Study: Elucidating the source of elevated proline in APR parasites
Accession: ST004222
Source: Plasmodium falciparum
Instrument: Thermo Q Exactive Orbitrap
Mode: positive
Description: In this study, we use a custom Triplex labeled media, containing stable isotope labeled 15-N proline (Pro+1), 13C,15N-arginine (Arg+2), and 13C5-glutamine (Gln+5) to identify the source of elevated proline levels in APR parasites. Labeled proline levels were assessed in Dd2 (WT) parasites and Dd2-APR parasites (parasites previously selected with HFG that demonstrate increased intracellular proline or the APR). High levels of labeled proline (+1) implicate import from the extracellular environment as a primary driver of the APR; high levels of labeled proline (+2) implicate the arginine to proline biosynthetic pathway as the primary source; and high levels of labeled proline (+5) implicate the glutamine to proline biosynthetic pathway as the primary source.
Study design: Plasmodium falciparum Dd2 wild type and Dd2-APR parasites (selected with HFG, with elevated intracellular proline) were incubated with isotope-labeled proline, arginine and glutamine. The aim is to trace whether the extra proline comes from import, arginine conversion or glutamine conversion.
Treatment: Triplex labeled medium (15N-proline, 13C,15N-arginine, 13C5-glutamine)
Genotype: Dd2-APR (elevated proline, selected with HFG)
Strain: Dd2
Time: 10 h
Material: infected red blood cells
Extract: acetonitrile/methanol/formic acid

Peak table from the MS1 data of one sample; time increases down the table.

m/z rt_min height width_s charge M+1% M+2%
719.333 14.11 2.7e5 5 - - -
658.830 14.11 2.6e5 2 - - -
658.568 14.11 2.4e5 5 - - -
740.073 14.11 1.7e5 2 - - -
717.810 14.11 1.6e5 6 - - -
719.241 14.11 3.0e5 2 - - -
658.438 14.11 2.0e5 3 - - -
718.478 14.12 1.9e5 4 - - -
687.863 14.12 1.9e5 3 - - -
719.436 14.12 1.6e5 2 - - -
753.451 14.12 1.6e5 3 3 114 -
718.572 14.13 2.3e5 5 - - -
719.004 14.13 2.3e5 3 - - -
754.950 14.13 1.6e5 6 - - -
722.336 14.14 2.6e5 5 - - -
755.002 14.14 1.8e5 7 - - -
718.959 14.14 1.6e5 2 - - -
658.613 14.15 3.7e5 3 - - -
757.652 14.15 3.0e5 2 - - -
754.851 14.15 1.7e5 3 - - -
753.498 14.15 1.8e5 4 - - -
720.528 14.16 2.3e5 5 - - -
687.641 14.16 1.9e5 2 - - -
720.715 14.16 1.9e5 4 - - -
753.601 14.16 1.5e5 4 - - -
685.912 14.16 1.8e5 2 - - -
720.907 14.16 1.7e5 6 - - -
756.649 14.16 1.5e5 3 - - -
658.786 14.16 2.8e5 6 - - -
720.766 14.16 2.1e5 3 - - -
687.957 14.17 1.7e5 3 - - -
756.248 14.17 1.6e5 3 - - -
755.300 14.17 1.6e5 3 2 79 -
720.480 14.18 2.4e5 2 - - -
718.005 14.18 1.6e5 1 - - -
755.200 14.18 3.7e5 3 1 41 -
756.401 14.18 3.3e5 3 - - -
720.432 14.18 2.9e5 4 - - -
718.378 14.18 1.6e5 6 - - -
720.379 14.19 2.0e5 8 - - -
